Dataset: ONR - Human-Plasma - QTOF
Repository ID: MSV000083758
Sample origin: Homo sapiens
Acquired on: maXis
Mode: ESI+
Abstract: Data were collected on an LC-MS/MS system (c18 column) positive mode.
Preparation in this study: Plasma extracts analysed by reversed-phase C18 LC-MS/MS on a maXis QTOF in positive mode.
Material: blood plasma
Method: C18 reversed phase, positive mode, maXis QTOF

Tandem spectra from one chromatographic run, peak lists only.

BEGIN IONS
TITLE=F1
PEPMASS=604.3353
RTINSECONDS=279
604.3356 100
603.3217 6
END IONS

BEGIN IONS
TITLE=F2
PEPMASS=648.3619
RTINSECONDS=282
648.3615 100
133.0865 4
645.8423 3
645.0065 3
166.0891 3
645.3513 3
144.0757 2
188.0995 2
646.3561 2
END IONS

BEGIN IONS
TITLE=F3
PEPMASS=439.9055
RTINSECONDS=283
438.2848 100
274.2154 63
292.2275 13
275.2242 11
277.0933 4
END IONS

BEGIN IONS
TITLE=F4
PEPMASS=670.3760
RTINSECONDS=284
670.3721 100
622.0312 11
623.0296 5
667.3580 4
323.1444 3
END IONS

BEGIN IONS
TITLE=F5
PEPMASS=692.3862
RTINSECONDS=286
692.3903 100
689.3854 13
622.0231 8
144.0748 5
END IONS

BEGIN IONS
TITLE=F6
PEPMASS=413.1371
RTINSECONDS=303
142.9373 100
213.1621 11
253.1945 11
197.1343 7
160.9477 7
171.1177 7
183.1178 7
159.1163 5
157.1023 4
254.1963 4
135.1138 4
214.1657 3
295.1801 3
147.1153 3
131.0855 3
185.1296 3
198.1343 3
145.0985 3
END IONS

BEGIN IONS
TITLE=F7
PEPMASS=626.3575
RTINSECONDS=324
623.0319 100
624.0336 30
541.0098 11
622.0275 5
559.0211 3
478.9905 3
477.9935 3
540.0052 3
542.0066 2
476.9954 2
415.9730 2
END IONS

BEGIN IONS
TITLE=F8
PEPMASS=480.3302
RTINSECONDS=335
480.3346 100
316.2639 45
317.2753 12
142.9374 7
334.2746 7
250.1743 7
279.2378 5
END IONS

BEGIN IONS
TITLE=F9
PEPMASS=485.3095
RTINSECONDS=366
485.3085 100
483.2877 18
119.0834 5
END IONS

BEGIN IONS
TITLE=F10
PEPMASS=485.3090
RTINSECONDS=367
485.3095 100
483.2953 10
327.2308 4
END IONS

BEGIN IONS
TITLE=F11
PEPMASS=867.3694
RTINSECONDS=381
453.1674 100
454.1699 26
455.1716 12
437.1903 9
456.1690 3
438.2034 2
END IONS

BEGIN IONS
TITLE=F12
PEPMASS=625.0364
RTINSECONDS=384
622.0286 100
623.0316 17
540.0060 12
477.9887 4
558.0169 4
393.9700 2
475.9942 2
455.9866 2
END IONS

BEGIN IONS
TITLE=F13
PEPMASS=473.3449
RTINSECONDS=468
473.3450 100
140.0371 11
END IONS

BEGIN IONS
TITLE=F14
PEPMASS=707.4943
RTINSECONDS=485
707.4895 100
644.0170 5
END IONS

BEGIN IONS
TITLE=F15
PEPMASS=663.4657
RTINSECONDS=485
663.4644 100
345.2400 5
343.2233 4
80.9494 2
END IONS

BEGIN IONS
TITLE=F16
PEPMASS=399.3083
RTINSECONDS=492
399.3083 100
343.2221 10
311.2983 2
END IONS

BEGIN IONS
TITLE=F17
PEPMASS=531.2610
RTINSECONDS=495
531.2609 100
375.1728 2
361.2359 1
319.1097 1
529.3552 1
END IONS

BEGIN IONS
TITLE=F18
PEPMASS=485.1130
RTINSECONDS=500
375.1729 100
485.1125 79
319.1069 44
263.0456 29
376.1755 16
431.2361 7
320.1176 7
END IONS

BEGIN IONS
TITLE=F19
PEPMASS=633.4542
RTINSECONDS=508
633.4555 100
519.2653 3
311.2936 3
END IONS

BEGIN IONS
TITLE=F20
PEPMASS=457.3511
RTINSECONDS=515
457.3502 100
343.2208 27
345.2309 13
80.9460 5
338.2021 5
108.0469 4
END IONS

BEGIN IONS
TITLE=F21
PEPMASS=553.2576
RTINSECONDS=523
553.2517 100
550.6302 89
551.6326 40
298.3434 7
551.3573 7
419.1801 6
471.3702 6
200.8576 6
END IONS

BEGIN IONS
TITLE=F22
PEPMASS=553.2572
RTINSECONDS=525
550.6286 100
553.2534 52
551.6318 39
80.9469 10
419.1804 7
197.0766 5
END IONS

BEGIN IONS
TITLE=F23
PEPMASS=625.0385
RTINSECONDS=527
622.0289 100
623.0309 18
540.0056 12
477.9896 4
558.0167 4
393.9697 2
475.9915 2
455.9868 2
END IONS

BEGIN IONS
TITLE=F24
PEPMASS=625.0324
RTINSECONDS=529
622.0285 100
623.0316 17
540.0065 11
477.9890 4
558.0171 3
475.9954 2
393.9711 2
END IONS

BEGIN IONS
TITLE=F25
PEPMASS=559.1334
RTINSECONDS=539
559.1313 100
80.9480 6
END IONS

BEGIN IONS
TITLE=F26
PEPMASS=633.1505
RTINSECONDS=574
633.1500 100
357.0647 6
223.0632 4
285.0101 4
356.0713 4
355.0697 3
358.0685 3
268.9963 3
184.8872 3
266.9973 2
299.0609 2
225.0576 2
287.0097 2
286.0081 2
342.7692 1
END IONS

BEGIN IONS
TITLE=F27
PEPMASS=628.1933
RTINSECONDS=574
355.0698 100
223.0622 30
285.0101 28
356.0699 22
299.0615 19
371.1015 15
359.0295 14
281.0493 14
225.0434 13
341.0181 11
266.9973 10
357.0671 10
286.0102 8
224.0609 8
73.0471 8
429.0904 7
207.0312 7
300.0642 7
END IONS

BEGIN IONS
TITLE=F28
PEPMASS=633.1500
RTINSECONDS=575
633.1492 100
357.0674 5
356.0696 5
223.0640 4
225.0583 4
355.0704 3
286.0085 3
358.0700 3
299.0621 3
281.0512 2
300.0673 2
373.1003 2
361.0255 2
301.0593 2
73.0476 2
285.0081 2
268.9936 2
359.0643 1
END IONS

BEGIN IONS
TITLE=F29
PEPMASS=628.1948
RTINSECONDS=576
355.0693 100
356.0692 58
223.0620 51
285.0089 38
299.0612 37
266.9990 33
225.0424 23
371.1011 21
341.0154 20
357.0685 20
359.0296 19
429.0892 17
281.0500 16
300.0621 15
73.0469 13
625.0414 13
224.0642 13
297.0849 12
END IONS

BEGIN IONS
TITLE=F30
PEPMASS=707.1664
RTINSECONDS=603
707.1718 100
355.0682 8
357.0650 4
356.0751 3
198.8617 3
431.0922 3
211.0959 3
299.0594 2
373.0992 2
223.0638 2
371.1670 2
359.0228 2
281.0482 2
360.0332 2
268.9922 2
END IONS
